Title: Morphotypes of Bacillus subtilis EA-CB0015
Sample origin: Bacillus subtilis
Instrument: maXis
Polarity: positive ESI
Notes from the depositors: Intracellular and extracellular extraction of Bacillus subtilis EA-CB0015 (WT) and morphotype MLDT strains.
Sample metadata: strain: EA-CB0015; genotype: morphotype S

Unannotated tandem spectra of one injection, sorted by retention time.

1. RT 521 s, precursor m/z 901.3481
+++, over 33%	195.0041
++, 8 to 33%	99.0291 119.0872 393.1584 537.4910 731.4809
+, up to 8%	196.0062 197.0076 239.2350 275.0848 315.1169 342.9267 375.1433 391.1053 394.1648 491.1714 493.1957 538.5002 559.4681 732.4701 753.4816 783.2793

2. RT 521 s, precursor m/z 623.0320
+++, over 33%	477.9870 540.0048 558.0172 623.0323
++, 8 to 33%	289.9413 331.9537 351.9563 393.9688 413.9751 415.9716 455.9850 475.9925 541.0065
+, up to 8%	287.9447 291.9407 333.9474 349.9643 353.9568 373.9621 391.9701 457.9807 478.9868

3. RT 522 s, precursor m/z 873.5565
+++, over 33%	873.5569
++, 8 to 33%	631.3319 645.3432
+, up to 8%	183.1122 221.2332 226.2312 259.1641 272.2260 276.9167 285.2397 291.1664 300.2571 347.1003 365.1168 405.1231 510.4419 537.4858 538.4991 617.3084 632.3410 645.2863 659.3469

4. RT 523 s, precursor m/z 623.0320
+++, over 33%	477.9888 540.0046 623.0313
++, 8 to 33%	331.9526 351.9565 393.9662 413.9746 415.9699 455.9863 475.9917 541.0073 558.0151
+, up to 8%	289.9424 291.9361 329.9546 352.9394 353.9544 373.9616 411.9795 457.9785 476.9897 478.9856

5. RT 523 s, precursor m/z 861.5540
+++, over 33%	415.1724 471.2367 527.2997
++, 8 to 33%	149.0602 163.1127 219.1758 267.1201 416.1765 472.2364 528.2990 563.2234 581.2375 619.2930 620.2834 675.3576 731.4321 732.4116
+, up to 8%	417.1868 473.2571 582.2429 583.3688 731.4077

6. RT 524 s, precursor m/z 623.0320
+++, over 33%	477.9883 540.0046 623.0327
++, 8 to 33%	331.9514 351.9594 393.9695 413.9745 415.9708 455.9846 475.9906 541.0114 558.0176
+, up to 8%	125.9941 269.9358 287.9489 289.9406 291.9372 353.9528 373.9621 395.9661 457.9861 478.9840

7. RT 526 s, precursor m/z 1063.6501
+++, over 33%	1063.6403
++, 8 to 33%	299.2536 313.2736 537.4814 538.5054 807.4073
+, up to 8%	127.0394 147.0092 181.0767 254.1359 299.0581 300.2601 316.2805 407.0709 442.2581 539.5010 753.5001 754.4500 808.4035 809.2844 821.4183 822.4010

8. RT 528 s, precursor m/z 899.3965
+++, over 33%	195.0033
++, 8 to 33%	537.4819 731.4821
+, up to 8%	162.9103 191.0928 194.0639 194.9490 195.9996 197.0025 198.9713 205.1266 225.2227 243.8353 309.1705 506.1010 538.4899 559.4631 560.4614 732.4853 753.4702 754.4552 806.3771

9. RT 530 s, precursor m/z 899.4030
+++, over 33%	195.0029
++, 8 to 33%	537.4838 731.4764
+, up to 8%	111.0931 137.0925 141.0922 177.9969 196.0109 197.0112 198.9747 225.2176 299.2530 415.2189 437.1971 538.4916 539.5097 541.3453 559.4737 560.4791 732.4805 733.4772 753.4550

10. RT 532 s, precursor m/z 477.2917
+++, over 33%	253.0413 309.1046
++, 8 to 33%	147.1188 254.0463 271.0543 310.1035 365.1649
+, up to 8%	109.1053 177.0148 195.0263 199.0578 239.1068 263.0585 272.0605 294.0653 327.1175 365.1166 366.1617 383.1712 384.1712 433.2428 475.2383

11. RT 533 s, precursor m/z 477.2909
+++, over 33%	253.0403
++, 8 to 33%	254.0432 309.1042 365.1644 366.1680
+, up to 8%	147.1190 177.0108 177.0925 217.1228 223.0540 235.0985 292.0815 307.1120 310.0950 364.1716

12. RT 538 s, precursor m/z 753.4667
+++, over 33%	198.9750 537.4866 753.4651
++, 8 to 33%	216.9851 299.2539 313.2706 538.4897
+, up to 8%	95.0920 109.1002 111.1215 123.1172 176.9944 199.9772 239.2390 314.2804 475.2372 489.2616 497.2221 511.2462 537.3834 565.4937 579.5366

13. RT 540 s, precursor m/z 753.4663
+++, over 33%	198.9747 537.4864 753.4642
++, 8 to 33%	216.9854 299.2525 313.2744 538.4937
+, up to 8%	124.0936 137.1322 176.9879 199.9759 225.2193 227.1998 239.2386 288.1985 301.2137 475.2467 497.2234 539.4897 565.5292 580.5383 735.4413

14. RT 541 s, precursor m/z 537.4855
+++, over 33%	95.0893 109.1047 253.0404 282.2775 309.1045 537.4847
++, 8 to 33%	96.0952 97.1045 111.1218 123.1187 137.1346 151.1490 207.2116 225.2243 239.2328 254.0479 283.2875 310.1102 365.1718 366.1667
+, up to 8%	285.2377 299.3054

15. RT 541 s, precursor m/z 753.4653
+++, over 33%	198.9745 537.4877 753.4700
++, 8 to 33%	216.9848 299.2574 313.2643 475.2379 538.4930
+, up to 8%	95.0900 107.0568 177.1678 207.2084 211.2070 225.2216 229.0500 256.2674 497.2150 509.4633 523.4699 538.4440 539.5043 579.5347

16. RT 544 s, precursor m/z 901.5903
+++, over 33%	901.5893
++, 8 to 33%	195.0037 645.3444
+, up to 8%	127.0413 198.9764 299.2508 300.2579 313.2732 314.2749 327.2927 365.1030 537.4928 538.4898 539.4948 631.3285 632.3389 646.3472 659.3621 660.3623 731.4998 732.4881 753.4690

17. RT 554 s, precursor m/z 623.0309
+++, over 33%	477.9893 540.0051 558.0178 623.0336
++, 8 to 33%	289.9420 331.9528 351.9573 393.9721 413.9760 415.9711 455.9855 475.9919 541.0074
+, up to 8%	287.9452 291.9384 311.9432 329.9574 333.9494 373.9630 395.9615 457.9843 478.9805

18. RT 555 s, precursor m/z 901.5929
+++, over 33%	195.0031 901.5868
++, 8 to 33%	537.4880 731.4904
+, up to 8%	164.0100 194.9676 196.0075 198.9762 239.2360 299.2638 537.4274 538.4875 539.4911 559.4699 577.4961 645.3293 659.3542 673.3619 732.4761 733.4692 733.5135 753.4664

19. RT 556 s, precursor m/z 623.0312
+++, over 33%	477.9874 540.0053 623.0311
++, 8 to 33%	289.9425 331.9508 351.9578 393.9672 413.9758 415.9711 455.9854 457.9839 475.9910 541.0140 558.0191
+, up to 8%	125.9940 287.9467 290.9283 329.9565 333.9506 395.9612 411.9766 559.0223

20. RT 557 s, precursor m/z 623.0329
+++, over 33%	477.9857 540.0043 623.0308
++, 8 to 33%	289.9442 331.9497 351.9608 393.9671 413.9738 415.9696 455.9861 475.9933 541.0143 558.0177
+, up to 8%	287.9473 290.9249 291.9384 329.9516 353.9538 373.9629 395.9618 457.9843 478.9926

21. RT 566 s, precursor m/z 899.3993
+++, over 33%	195.0025
++, 8 to 33%	537.4863 731.4848
+, up to 8%	120.9690 123.0393 123.1171 176.9839 196.0114 197.0079 198.9733 220.0948 299.0606 301.0556 302.0611 358.0673 359.0280 538.4869 559.4674 732.4807 753.4771 754.4555 755.4618

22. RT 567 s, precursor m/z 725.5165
+++, over 33%	537.4878 538.4900 725.5165
++, 8 to 33%	109.1064 198.9760 285.2423 313.2734 469.2769 470.2704 483.2827 495.2603 497.3063 551.5021
+, up to 8%	195.0014 225.2179 239.2370 314.2762 484.2899 509.4564 551.3285 565.5251 686.4369

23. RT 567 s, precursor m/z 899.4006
+++, over 33%	195.0031
++, 8 to 33%	537.4990 731.4872
+, up to 8%	123.1136 191.0944 194.9627 196.0061 197.0099 198.9734 223.2059 231.1476 358.0714 415.2132 475.2423 538.4820 559.4615 560.5158 727.5220 731.4260 732.4885 753.4594 754.4637

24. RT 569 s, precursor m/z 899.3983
+++, over 33%	195.0023
++, 8 to 33%	537.4875 731.4819
+, up to 8%	194.9407 195.9970 197.0052 198.9725 203.0887 239.2428 253.2356 287.1422 299.2486 364.7897 538.4910 539.5024 559.4747 560.4701 732.4066 732.4881 753.4689 754.4765 853.3901

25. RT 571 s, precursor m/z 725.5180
+++, over 33%	537.4836 725.5199
++, 8 to 33%	195.0044 198.9742 239.2352 285.2422 299.2586 313.2649 447.2967 469.2765 483.2877 497.3099 538.4893 551.3408 551.5068
+, up to 8%	109.1037 111.1198 127.0407 509.4571 510.4650 539.5005 552.4982

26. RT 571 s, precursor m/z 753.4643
+++, over 33%	198.9739 537.4847 753.4644
++, 8 to 33%	216.9856 299.2516 475.2442 538.4885
+, up to 8%	95.0908 125.1404 191.1801 199.9764 221.2235 225.2201 239.2362 285.2394 301.2112 313.2698 423.1816 497.2307 537.4305 565.5275 579.5502

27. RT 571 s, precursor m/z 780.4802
+++, over 33%	780.4803
++, 8 to 33%	344.1420
+, up to 8%	147.1136 181.0863 185.0170 198.9761 263.1658 371.0541 400.2071 401.1987 418.2457 434.1356 456.2727 462.1882 466.2797 490.2455 509.4555 546.3207 592.3211 608.5650 725.5190 726.5333

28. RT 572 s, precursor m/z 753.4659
+++, over 33%	198.9737 537.4890 753.4661
++, 8 to 33%	216.9859 313.2703 538.4911
+, up to 8%	109.1025 199.9888 225.2194 226.2250 239.2347 285.2375 287.1943 299.2552 423.1782 437.2054 475.2390 483.1960 497.2218 565.5189 583.4386 735.4885

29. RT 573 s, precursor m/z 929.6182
+++, over 33%	929.6208
+, up to 8%	195.0049 197.2005 299.2561 300.2629 304.9948 313.2721 327.2899 328.2919 338.2039 341.3036 342.3094 565.5122 566.5105 645.3461 646.3503 659.3632 673.3812 674.3710 687.3818 687.4172 688.3892

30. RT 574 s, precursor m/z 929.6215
+++, over 33%	929.6235
+, up to 8%	145.0564 195.0035 299.2598 302.0654 314.2696 327.2935 341.2984 342.3009 373.1151 517.2491 537.4900 565.5049 566.5215 567.5325 631.3358 645.3473 659.3647 673.3794 674.3715 687.3821 688.4060

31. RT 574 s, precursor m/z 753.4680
+++, over 33%	198.9744 537.4886 753.4699
++, 8 to 33%	216.9865 299.2508 313.2730 538.4925
+, up to 8%	182.1330 199.9839 217.9918 225.2224 239.2404 267.1217 301.2091 409.1669 475.2459 476.2458 497.2226 511.2328 538.4299 539.4840 679.4233

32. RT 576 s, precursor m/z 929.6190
+++, over 33%	929.6204
++, 8 to 33%	645.3464
+, up to 8%	195.0042 299.2544 300.2666 341.2983 342.3092 365.1098 407.2336 565.5219 567.5354 646.3453 647.3523 659.3605 687.3935 688.3895

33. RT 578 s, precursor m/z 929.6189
+++, over 33%	929.6216
++, 8 to 33%	645.3488
+, up to 8%	145.0500 195.0030 285.2809 299.2558 300.2604 341.3016 342.3099 343.3076 365.1106 565.5149 566.5054 631.3212 646.3481 647.3484 673.3635 674.3941 687.3350 687.3840 688.3944 689.4035

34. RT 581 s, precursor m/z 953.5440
+++, over 33%	563.2260 564.2288 619.2850 675.3530
++, 8 to 33%	163.1122 415.1739 471.2321 565.2378 620.2970 621.2936 676.3586 677.3517 729.2949 731.4168 732.4182
+, up to 8%	149.0588 205.1210 206.1201 527.2964 711.2819 733.4378 767.3344

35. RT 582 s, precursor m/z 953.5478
+++, over 33%	563.2275 564.2302 619.2938 731.4148
++, 8 to 33%	149.0611 163.1151 205.1213 415.1721 471.2346 564.1927 565.2334 620.3015 675.3580 676.3510 711.2812 732.4102 733.4135
+, up to 8%	206.1264 472.2325 527.2953 569.3068 621.3079

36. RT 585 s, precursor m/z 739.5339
+++, over 33%	739.5318
++, 8 to 33%	483.2882 484.2959 497.3079
+, up to 8%	109.1040 127.0386 209.1106 237.1033 299.0605 299.2574 313.2665 315.2806 359.0218 461.3109 469.2755 498.3176 509.4501 523.4633 537.4919 539.5009 551.5203 565.5033

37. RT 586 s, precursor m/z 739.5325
+++, over 33%	739.5303
++, 8 to 33%	109.1038 127.0382 198.9691 483.2902 484.3006 497.3118 511.3301 551.4953 552.4942 565.5132 569.3787
+, up to 8%	96.0940 174.1936 195.0011 245.1743 313.2829 469.2670 475.2986 509.4516 510.4552 570.3842

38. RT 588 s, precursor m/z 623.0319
+++, over 33%	477.9871 540.0024 558.0153 623.0293
++, 8 to 33%	229.1563 247.1678 275.1632 329.9532 351.9542 353.9532 393.9651 413.9733 415.9691 455.9848 475.9879 478.9877 517.4504 541.0078
+, up to 8%	149.0999 290.9231 331.9502 559.0153

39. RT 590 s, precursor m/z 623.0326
+++, over 33%	477.9886 540.0055 623.0312
++, 8 to 33%	125.9930 275.1584 331.9500 351.9510 393.9717 413.9782 415.9700 455.9845 475.9986 541.0128 558.0185
+, up to 8%	229.1593 245.9392 268.9836 274.9345 287.9459 311.9444 333.9438 542.0072

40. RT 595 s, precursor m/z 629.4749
+++, over 33%	629.4748
+, up to 8%	157.0765 175.0690 207.0559 215.0643 223.0646 251.1228 260.1311 281.1068 289.1413 293.1642 305.0357 355.7481 367.3299 370.1591 377.1919 393.2859 407.0116 461.3887 487.3733 551.4930 586.4521

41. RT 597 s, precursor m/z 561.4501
+++, over 33%	207.1014 209.1154 231.1359 291.1570
++, 8 to 33%	151.0406 152.0412 153.0506 169.0530 179.1068 189.1272 203.1065 209.1545 232.1401 235.0976 237.1120 245.1593 249.1448 263.1684 292.1578 559.5164 561.4476
+, up to 8%	203.1390

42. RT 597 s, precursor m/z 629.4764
+++, over 33%	249.1454 629.4748
++, 8 to 33%	193.1596 207.1006 250.1469 285.0026 573.4055
+, up to 8%	101.0255 109.1096 179.1091 194.1563 199.0582 209.1079 221.1112 225.0420 237.0946 352.9459 355.1628 377.2104 417.2894 503.3719 561.1401

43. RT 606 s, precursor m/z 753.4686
+++, over 33%	198.9736 537.4864 753.4643
++, 8 to 33%	216.9827 538.4975
+, up to 8%	149.1304 155.0149 198.9249 199.9766 200.9829 225.2207 239.2395 287.1907 299.2649 300.2682 301.2040 313.2774 423.1828 475.2440 489.2627 497.2138 539.4888

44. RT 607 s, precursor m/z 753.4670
+++, over 33%	198.9749 537.4867 753.4655
++, 8 to 33%	216.9851 538.4964
+, up to 8%	176.9995 195.0030 199.9812 225.2174 287.1873 299.2587 301.2120 302.2142 313.2700 409.1826 475.2419 497.2192 511.2385 537.4291 539.4894 565.5131 679.4266

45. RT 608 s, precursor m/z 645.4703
+++, over 33%	543.3979 544.4048 645.4731
++, 8 to 33%	223.0968 251.1255 514.3584 643.4533
+, up to 8%	101.0737 121.1031 159.1161 269.1067 285.2521 345.1679 346.1636 397.1436 487.3354 499.3429 515.3914 523.4605 543.3056 545.4062 545.4606

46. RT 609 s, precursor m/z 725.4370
+++, over 33%	198.9747 537.4833 685.4415
++, 8 to 33%	109.1065 225.2175 239.2352 313.2730 509.4528 510.4584 538.4359 538.4925 539.4861 551.3274 551.4962 552.5121 686.4434 687.4321 725.4305
+, up to 8%	211.2120 285.2401 299.2628 489.2434

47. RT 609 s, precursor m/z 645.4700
+++, over 33%	543.4012 645.4658
++, 8 to 33%	223.0950 251.1290 499.3318 514.3521 523.4662 544.4050 545.4008 643.4944
+, up to 8%	102.0306 135.1105 152.0715 172.1250 183.0905 203.0688 227.1331 235.1356 269.1523 435.1729 515.4058 546.4439

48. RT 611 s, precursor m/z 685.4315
+++, over 33%	685.4299
+, up to 8%	156.9834 181.0878 183.1033 184.9867 197.1885 199.0659 205.0791 211.1012 225.0364 238.1131 273.2386 282.2139 341.1548 388.2401 510.4574 549.4473 552.3256 563.4540 565.5112 625.5577 683.3832

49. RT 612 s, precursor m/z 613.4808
+++, over 33%	613.4797
+, up to 8%	137.0842 151.0748 209.0949 220.0102 222.1446 283.2517 309.1182 361.1980 362.1950 362.3347 363.2192 443.3502 485.2410 543.4448 557.4305 558.4312 563.4578 565.2377 601.5178 610.4079 611.4546

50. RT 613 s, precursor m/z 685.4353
+++, over 33%	685.4344

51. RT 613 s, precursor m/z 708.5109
+++, over 33%	495.2634 551.3266 552.3303 607.3894 663.4532
++, 8 to 33%	439.2025 496.2674 608.3919 664.4552
+, up to 8%	383.1386 440.2069 497.2718 537.4858 538.4963 553.3313 609.3964 665.4582 708.5118

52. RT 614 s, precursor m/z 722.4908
+++, over 33%	495.2630 551.3264 607.3883 685.4346
++, 8 to 33%	439.2011 496.2685 552.3301 608.3921 663.4530 664.4561
+, up to 8%	383.1397 440.2072 497.2701 553.3335 609.3939 665.4581 686.4404

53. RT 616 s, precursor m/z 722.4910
+++, over 33%	495.2646 551.3265 607.3890 685.4345
++, 8 to 33%	439.2008 496.2675 552.3312 608.3932 663.4536 664.4579
+, up to 8%	383.1385 440.2008 497.2740 553.3347 609.3976 665.4617 686.4410 703.4451

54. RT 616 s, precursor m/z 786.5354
+++, over 33%	124.0893
++, 8 to 33%	123.0937 125.0861 495.2625 551.3288 607.3915
+, up to 8%	122.0957 126.0943 127.0908 439.2022 440.2077 496.2694 497.2693 551.2657 552.3315 553.3358 608.3961 609.3864 663.4564 664.4574

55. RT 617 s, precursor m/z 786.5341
+++, over 33%	124.0889
++, 8 to 33%	125.0877 495.2625 551.3303 607.3839
+, up to 8%	123.0609 123.0914 126.1071 175.0331 195.0047 230.1063 239.1241 439.1977 496.2661 552.3263 553.3310 608.3947 631.4825 663.4373 664.4464 665.4780 784.1674

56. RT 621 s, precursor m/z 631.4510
+++, over 33%	563.4619 564.4705
++, 8 to 33%	629.4752
+, up to 8%	109.1014 249.1032 285.2565 297.1143 301.0653 344.3119 355.2061 379.1795 379.2108 438.1804 563.2916 565.4849 571.3335

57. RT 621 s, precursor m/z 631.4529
+++, over 33%	563.4630
++, 8 to 33%	197.0786 564.4701 629.4623
+, up to 8%	109.1054 137.0416 165.1668 168.0192 209.0695 210.1014 251.2154 285.2489 293.1314 299.2200 326.1665 343.1816 462.2481 565.4843 571.4736 573.4677 587.3622 622.0210

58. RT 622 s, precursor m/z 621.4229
+++, over 33%	477.9883 540.0039
++, 8 to 33%	125.9880 149.0990 209.0749 239.0981 290.9240 309.9422 323.1409 331.0073 331.9522 365.2008 393.9671 415.9803 455.9777 457.9828 475.9877 541.0076 558.0227 563.4492 572.4395 621.4278

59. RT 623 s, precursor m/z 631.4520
+++, over 33%	563.4617 564.4667
++, 8 to 33%	109.1022
+, up to 8%	111.0903 178.0907 180.1187 195.0660 207.0938 209.0808 256.2658 276.2548 285.2476 286.2463 328.3117 360.2100 503.3014 559.4427 565.4697 604.3578 622.0193 629.4634 631.4559

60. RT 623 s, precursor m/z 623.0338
+++, over 33%	475.9864 477.9911 540.0070 558.0167 623.0314
++, 8 to 33%	204.9744 311.9510 331.9480 333.9514 351.9598 393.9691 413.9723 415.9823 455.9872 541.0121 563.4617
+, up to 8%	251.1262 352.9449 354.9414 416.9532 540.9700 620.4224
